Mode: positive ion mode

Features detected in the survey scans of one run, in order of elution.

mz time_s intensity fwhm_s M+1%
327.053 61 5.0e3 4 -
399.109 61 4.7e3 3 -
232.026 61 3.9e3 4 -
364.139 61 3.8e3 2 -
265.113 61 3.1e3 2 -
343.066 61 2.9e3 5 -
403.104 61 2.8e3 3 16
286.026 61 2.5e3 3 -
331.173 61 2.3e3 3 29
300.005 61 9.0e3 4 -
359.041 61 5.7e3 4 -
229.087 61 5.2e3 4 -
217.059 61 3.3e3 4 -
88.953 61 2.1e4 1 -
198.941 61 1.2e4 1 -
194.153 61 9.6e3 40 -
77.038 61 9.5e3 2 -
88.022 61 8.4e3 1 -
220.874 61 7.3e3 2 -
428.004 61 3.6e3 2 -
101.950 61 3.4e3 53 -
496.093 61 2.8e3 2 -
170.065 62 3.5e3 6 21
385.128 63 1.1e4 6 18
136.063 63 3.5e3 1 -
307.084 63 4.5e3 5 27
250.077 63 2.6e3 3 -
272.936 64 3.3e3 3 -
250.080 64 2.4e3 2 -
159.968 65 1.4e4 78 -
271.916 65 2.6e3 6 -
236.992 65 2.7e3 9 -
275.987 65 2.5e3 4 -
357.076 65 3.2e3 9 -
158.027 66 2.1e4 432 -
258.130 66 3.6e3 4 -
218.974 66 2.7e3 8 -
481.151 66 1.3e4 6 17
257.975 66 1.1e4 5 -
189.007 66 4.4e3 3 -
241.156 66 3.6e3 8 -
325.915 67 2.6e3 6 -
195.962 68 5.2e3 48 -
220.166 68 2.4e3 5 -
173.000 69 4.1e3 44 -
257.979 69 1.1e4 3 -
169.045 69 4.2e3 18 -
265.086 69 3.9e3 3 -
173.003 69 3.7e3 5 -
325.921 69 2.8e3 3 -
271.920 69 2.6e3 3 -
239.966 70 3.9e3 6 -
263.928 70 2.7e3 16 -
216.083 70 2.7e3 2 -
298.039 70 4.9e3 13 16
282.907 70 2.6e3 5 -
257.975 71 1.2e4 3 -
276.143 71 5.6e3 4 14
279.907 71 2.6e3 3 -
175.049 71 2.6e3 3 -
236.986 72 2.7e3 2 -
275.984 72 2.4e3 3 -
357.076 72 3.3e3 2 21
216.086 73 2.4e3 3 -
169.045 74 4.1e3 3 -
282.907 74 2.6e3 6 -
241.995 74 2.5e3 4 -
279.910 74 2.5e3 2 -
272.936 74 4.1e3 2 -
308.955 74 3.2e3 23 -
255.000 75 4.2e3 13 -
136.062 75 1.9e4 5 6
110.008 75 1.6e4 77 -
290.086 75 1.1e4 4 -
236.989 75 2.8e3 5 -
258.979 75 2.7e3 27 -
275.987 75 2.6e3 4 -
279.907 76 2.6e3 4 -
239.969 76 3.7e3 3 -
271.916 76 2.7e3 3 -
130.017 77 4.1e3 96 -
348.069 78 1.1e4 5 11
158.961 78 5.4e3 30 -
220.169 78 2.5e3 5 -
218.145 78 1.4e4 4 -
194.156 79 4.1e3 2 -
239.966 79 3.9e3 2 -
220.166 80 2.5e3 5 -
218.974 80 2.8e3 21 -
220.169 81 2.9e3 5 -
241.999 81 2.4e3 4 -
239.969 82 4.0e3 3 23
271.916 82 2.5e3 7 -
257.979 82 1.2e4 11 -
218.151 82 9.9e3 6 -
194.152 82 4.1e3 7 -
282.907 82 2.7e3 3 -
275.984 82 2.6e3 3 -
289.926 83 6.6e3 53 -
200.995 83 2.9e3 93 -
279.907 83 2.6e3 4 -
274.965 83 5.0e3 46 -
255.000 83 4.3e3 5 -
241.995 84 2.7e3 4 -
275.987 84 2.7e3 6 -
272.933 85 4.5e3 21 -
239.966 85 3.8e3 7 -
231.910 85 3.7e3 3 -
279.910 85 2.6e3 5 -
282.907 86 2.5e3 5 -
111.009 86 2.5e3 65 -
257.979 87 1.1e4 3 -
241.995 88 2.4e3 3 -
306.081 89 1.0e4 6 -
322.054 89 3.1e3 7 -
412.077 89 7.3e3 6 27
309.043 89 6.0e3 8 -
269.086 89 4.9e3 4 -
482.999 89 3.8e3 6 -
370.029 89 3.1e3 6 -
220.999 89 1.4e4 6 9
284.099 89 4.4e3 6 -
254.997 89 3.5e3 2 -
574.162 89 2.9e3 4 24
205.022 89 2.5e3 6 -
159.027 90 1.1e4 6 -
229.155 90 5.1e3 5 13
119.035 90 4.6e3 6 -
193.004 90 4.4e3 7 -
237.989 90 3.2e3 5 -
154.020 90 2.7e3 6 19
371.051 90 6.4e3 6 -
429.067 90 6.1e3 6 -
258.130 90 3.7e3 12 -
88.953 91 2.0e4 1 -
198.941 91 1.2e4 1 -
77.039 91 1.1e4 1 -
350.836 91 7.5e3 1 -
231.908 91 7.3e3 38 -
280.098 91 7.3e3 2 -
100.113 91 7.3e3 2 -
368.847 91 6.1e3 2 -
220.875 91 5.7e3 1 -
491.827 91 5.4e3 2 -
86.096 91 3.0e3 2 -
132.903 91 2.4e3 126 -
216.083 92 2.5e3 4 -
241.995 93 2.6e3 4 -
236.992 93 2.6e3 2 -
271.916 93 2.4e3 3 -
236.986 94 2.9e3 4 -
239.969 94 3.9e3 4 -
220.169 94 2.4e3 7 -
283.165 95 5.6e3 8 17
216.086 95 2.4e3 3 -
279.096 96 4.9e3 2 -
255.000 96 4.4e3 3 -
218.974 96 2.6e3 9 -
307.907 97 2.4e3 19 -
216.083 98 2.5e3 3 -
357.079 98 3.7e3 32 -
325.919 100 3.0e3 19 -
173.078 101 1.0e4 5 -
231.910 101 3.8e3 2 -
220.169 101 2.4e3 8 -
220.166 102 2.4e3 4 -
184.005 102 3.1e3 3 -
236.986 102 3.0e3 7 -
290.086 102 4.7e3 5 -
239.966 102 3.9e3 3 -
338.948 102 3.6e3 51 29
306.061 102 2.7e3 5 -
160.987 103 1.7e4 200 -
118.122 103 9.7e3 50 -
204.045 103 4.1e3 53 -
279.910 103 2.8e3 6 -
271.916 103 2.7e3 2 -
173.001 103 3.5e3 10 -
263.928 103 3.1e3 36 -
187.056 104 1.4e4 53 -
108.536 104 5.3e3 51 -
162.007 104 6.1e3 72 -
291.964 104 4.0e3 53 -
308.955 104 3.4e3 16 -
79.018 104 1.2e4 69 -
254.997 104 4.9e3 6 -
185.559 104 3.8e3 53 -
290.944 105 1.3e4 53 -
220.023 105 1.3e4 53 -
188.058 105 3.0e3 61 -
190.004 105 2.6e3 45 -
145.001 105 5.2e3 75 -
357.081 106 3.2e3 7 23
241.995 106 2.9e3 2 -
218.974 106 2.4e3 4 -
272.933 106 4.3e3 2 -
159.028 106 6.8e3 3 -
239.969 106 4.0e3 4 -
147.989 106 3.5e3 61 -
250.080 106 3.5e3 9 -
